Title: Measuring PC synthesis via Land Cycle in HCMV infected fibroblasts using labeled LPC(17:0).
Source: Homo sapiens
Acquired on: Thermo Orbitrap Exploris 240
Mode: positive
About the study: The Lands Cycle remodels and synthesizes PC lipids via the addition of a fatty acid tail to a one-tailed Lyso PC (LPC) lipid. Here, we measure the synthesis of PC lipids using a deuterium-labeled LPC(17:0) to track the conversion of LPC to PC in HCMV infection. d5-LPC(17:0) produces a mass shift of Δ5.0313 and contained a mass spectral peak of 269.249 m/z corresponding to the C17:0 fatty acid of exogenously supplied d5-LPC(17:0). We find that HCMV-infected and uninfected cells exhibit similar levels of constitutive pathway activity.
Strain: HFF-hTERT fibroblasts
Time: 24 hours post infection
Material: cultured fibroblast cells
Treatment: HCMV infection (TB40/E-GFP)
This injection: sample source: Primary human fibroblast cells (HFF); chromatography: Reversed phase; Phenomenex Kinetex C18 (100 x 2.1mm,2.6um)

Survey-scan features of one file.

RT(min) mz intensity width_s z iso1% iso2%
10.54 655.5661 8.5e4 5 - - -
10.54 1471.0359 6.7e4 13 - - -
10.55 812.6549 1.8e5 4 1 59 -
10.55 896.7481 1.6e5 4 1 77 19
10.60 681.5818 8.7e4 6 1 46 -
10.60 1460.0408 6.6e4 12 - - -
10.63 1447.0366 2.3e5 10 1 77 40
10.63 1451.9925 1.2e5 10 1 92 54
10.67 660.5694 1.9e5 4 1 37 28
10.67 665.5248 6.7e4 4 1 44 36
10.68 744.6636 1.3e5 4 1 44 -
10.73 1473.0515 7.7e4 12 1 92 -
10.78 1276.3534 2.4e5 5 - - -
10.79 1277.3540 3.3e5 4 1 97 78
10.80 759.6475 1.4e5 5 1 55 20
10.80 1461.0518 8.1e4 12 1 87 40
10.81 754.6922 7.4e5 6 1 53 13
10.81 838.7860 4.9e5 5 1 54 14
10.83 824.7704 1.5e5 6 1 61 20
10.85 740.6766 1.5e5 5 1 51 -
10.93 594.1607 1.4e5 6 - - -
10.93 765.6165 1.2e5 3 - - -
10.93 775.6039 7.9e4 3 - - -
10.93 758.5698 7.6e4 3 - - -
10.95 766.6922 1.3e5 8 1 57 -
10.95 976.8322 1.0e5 6 1 78 -
10.96 892.7387 1.4e5 6 1 77 -
10.96 850.7858 1.3e5 7 1 61 22
11.06 1350.3720 2.3e5 4 1 130 -
11.06 793.7110 9.1e4 10 - - -
11.09 792.7078 2.1e5 9 - - -
11.09 876.8016 1.7e5 10 1 55 -
11.17 864.8014 2.2e5 8 1 63 -
11.18 780.7077 2.3e5 8 1 54 -
11.19 785.6634 8.0e4 6 1 47 -
11.20 818.7234 1.4e5 16 1 53 -
11.22 902.8171 1.1e5 20 - - -
11.22 965.8369 9.2e4 7 - - -
11.24 978.8481 8.7e5 5 1 59 27
11.24 899.7097 3.4e5 5 1 57 23
11.24 936.8023 9.9e4 4 1 63 29
11.27 866.8168 2.2e5 4 1 63 13
11.28 922.7646 2.7e5 4 1 56 21
11.28 890.8169 2.3e5 11 1 78 -
11.28 610.4101 7.6e4 16 - - -
11.28 503.3561 7.2e4 76 - - -
11.29 950.7948 3.9e5 4 1 66 26
11.29 863.6912 3.2e5 5 1 61 21
11.29 907.7284 2.0e5 4 1 56 -
11.30 885.6730 4.8e5 5 1 72 22
11.30 768.7077 3.5e5 5 1 53 16
11.30 852.8014 3.3e5 6 1 47 18
11.30 811.6788 9.6e4 10 1 46 -
11.30 773.6631 9.0e4 5 - - -
11.31 806.7234 2.6e5 9 1 59 -
11.31 774.6657 7.2e4 4 - - -
11.34 1425.3911 2.5e5 4 1 111 96
11.34 1424.3908 1.8e5 4 - - -
11.35 369.3516 9.4e4 6 - - -
11.35 720.6662 8.5e4 4 1 51 -
11.37 903.8202 8.7e4 8 - - -
11.40 794.7234 8.7e5 7 1 50 17
11.40 878.8170 8.2e5 7 1 62 22
11.40 799.6787 2.3e5 6 1 53 22
11.40 864.8017 1.5e5 6 1 60 -
11.41 836.7703 7.7e4 8 1 73 -
11.43 868.7388 8.7e4 5 1 63 -
11.44 832.7388 2.2e5 14 1 63 -
11.45 875.7099 2.0e5 8 1 61 -
11.46 954.8481 4.2e5 9 1 72 -
11.46 940.8294 1.3e5 13 1 54 -
11.46 928.8325 1.1e5 11 - - -
11.47 870.7546 6.5e5 9 1 58 -
11.50 844.7390 1.2e5 17 1 61 -
11.52 825.6942 3.1e5 8 1 64 20
11.52 521.3667 8.6e4 37 - - -
11.53 904.8326 9.8e5 8 1 58 23
11.53 782.7233 6.9e5 5 1 62 17
11.53 866.8170 5.5e5 4 1 57 23
11.53 938.8168 3.4e5 6 1 61 -
11.53 923.7807 2.2e5 6 1 71 26
11.53 917.6988 1.7e5 6 1 64 24
11.53 787.6787 1.7e5 4 1 50 -
11.53 891.8202 1.6e5 7 - - -
11.53 952.8323 1.4e5 11 1 67 -
11.53 852.8016 1.2e5 5 1 48 -
11.53 862.7855 1.1e5 8 - - -
11.54 825.7705 8.5e4 8 1 59 -
11.55 966.8482 5.6e5 8 1 73 27
11.56 965.8385 7.0e4 7 - - -
11.57 688.6028 6.9e5 4 1 49 15
11.57 772.6968 6.9e5 4 1 54 22
11.57 693.5581 4.2e5 4 1 48 11
11.57 758.6812 1.4e5 4 1 46 -
11.57 924.8376 7.0e4 11 1 54 -
11.57 730.6499 6.8e4 5 - - -
11.57 709.5322 6.6e4 4 1 55 -
11.59 964.8350 1.0e5 6 - - -
11.60 1499.4106 2.0e5 4 1 116 91
11.60 1498.4091 1.3e5 5 - - -
11.61 815.7018 8.0e4 8 - - -
11.64 813.6943 3.6e5 8 1 45 -
11.64 878.8169 3.4e5 6 1 58 -
11.64 916.8322 3.0e5 10 1 72 -
11.64 851.7102 2.7e5 10 1 60 -
11.64 920.7703 1.6e5 8 1 82 -
11.64 850.7867 1.6e5 6 - - -
11.64 1004.8635 1.5e5 4 1 80 -
11.64 851.7873 1.4e5 7 - - -
11.64 813.7694 1.2e5 8 1 49 -
11.64 897.8627 1.2e5 6 1 57 -
11.64 888.8012 1.2e5 10 1 70 -
11.64 708.6656 8.1e4 4 - - -
11.64 514.3947 7.0e4 34 - - -
11.65 722.6811 4.0e5 4 1 45 14
11.66 643.5425 4.0e5 4 1 49 11
11.66 638.5874 1.0e5 6 1 60 -
11.67 748.6968 4.5e5 5 1 54 15
11.67 664.6027 4.1e5 5 1 53 13
11.67 669.5581 4.0e5 5 1 56 9
11.67 858.7545 1.5e5 16 1 58 -
11.67 970.7850 1.0e5 5 1 64 -
11.67 780.7585 1.0e5 3 - - -
11.67 933.8597 7.1e4 10 - - -
11.67 853.7174 6.7e4 10 - - -
11.68 786.6000 9.8e4 4 - - -
11.73 855.6841 6.8e4 8 - - -
11.74 893.6992 1.0e5 9 - - -
11.74 924.8830 9.3e4 6 - - -
11.75 942.8481 7.9e5 6 1 65 -
11.75 801.6944 4.5e5 4 1 52 17
11.75 866.8173 3.1e5 4 1 74 -
11.75 914.8169 3.0e5 6 1 77 -
11.75 839.7862 2.8e5 8 1 52 -
11.75 838.7870 2.4e5 4 - - -
11.75 928.8322 1.5e5 8 1 62 -
11.75 908.7698 1.1e5 6 1 81 -
11.75 992.8638 8.1e4 8 1 62 -
11.76 839.7099 5.2e5 8 1 47 17
11.76 894.7026 1.1e5 4 - - -
11.76 536.4001 8.1e4 52 - - -
11.77 619.5424 8.3e5 4 1 44 11
11.77 876.8032 2.0e5 8 1 79 -
11.77 946.7861 1.0e5 6 1 78 -
11.78 741.6292 3.1e5 5 1 64 -
11.78 698.6814 2.2e5 4 1 49 -
11.78 770.6810 2.0e5 5 1 64 -
11.78 568.3633 1.9e5 143 - - -
11.78 1316.1264 1.2e5 3 1 98 -
11.78 697.5916 1.2e5 4 - - -
11.78 614.5863 9.2e4 3 - - -
11.78 965.7419 6.9e4 13 - - -
11.78 900.8361 6.8e4 3 1 62 -
11.79 784.6966 8.4e5 4 1 59 17
11.79 756.6655 6.4e5 5 1 53 17
11.79 735.5477 4.2e5 4 1 52 19
11.79 787.5614 8.8e4 3 - - -
11.79 728.6333 8.6e4 4 - - -
11.79 1416.1580 8.3e4 4 - - -
11.79 377.1959 7.8e4 9 - - -
11.79 1412.2078 7.4e4 3 - - -
11.82 884.7698 1.8e5 9 1 61 -
11.82 919.7150 1.7e5 6 1 62 -
11.82 986.8941 6.5e4 6 - - -
11.83 968.8637 6.8e5 9 1 69 -
11.83 940.8324 3.8e5 6 1 78 -
11.83 865.7256 3.4e5 9 1 57 23
11.83 827.7851 3.2e5 6 1 51 -
11.83 911.8790 2.0e5 6 1 75 27
11.83 971.7284 8.1e4 4 - - -
11.84 909.8585 2.1e5 6 - - -
11.85 760.5852 4.2e5 3 1 42 -
11.85 746.5694 1.9e5 3 - - -
11.85 779.6316 1.9e5 4 - - -
11.85 774.6008 1.8e5 4 - - -
11.85 786.6005 1.5e5 3 - - -
11.85 765.6161 1.4e5 4 - - -
11.85 732.5536 1.3e5 4 - - -
11.85 758.5702 1.1e5 5 - - -
11.85 703.5827 7.3e4 9 - - -
11.86 926.7999 1.5e5 9 - - -
11.86 843.6838 1.0e5 6 1 61 -
11.86 934.7863 7.2e4 6 1 68 -
11.86 1451.2822 6.9e4 3 1 55 -
11.87 944.8635 9.6e5 9 1 74 -
11.87 984.8863 7.6e5 9 - - -
11.87 892.8326 6.4e5 6 1 70 -
11.87 908.8550 6.4e5 7 - - -
11.87 1268.1270 5.7e5 3 1 94 43
11.87 710.6810 4.3e5 3 1 65 15
11.87 865.8028 3.6e5 8 - - -
11.87 1263.1720 3.1e5 3 1 95 67
11.87 864.8018 3.0e5 6 - - -
11.87 682.6494 2.8e5 3 1 56 -
11.87 926.8530 2.4e5 4 1 67 -
11.87 661.5318 1.9e5 4 1 49 -
11.87 910.7853 1.9e5 10 - - -
11.87 1572.4283 1.2e5 4 1 132 -
11.87 964.7388 9.8e4 14 - - -
11.87 1027.9734 8.5e4 7 1 91 -
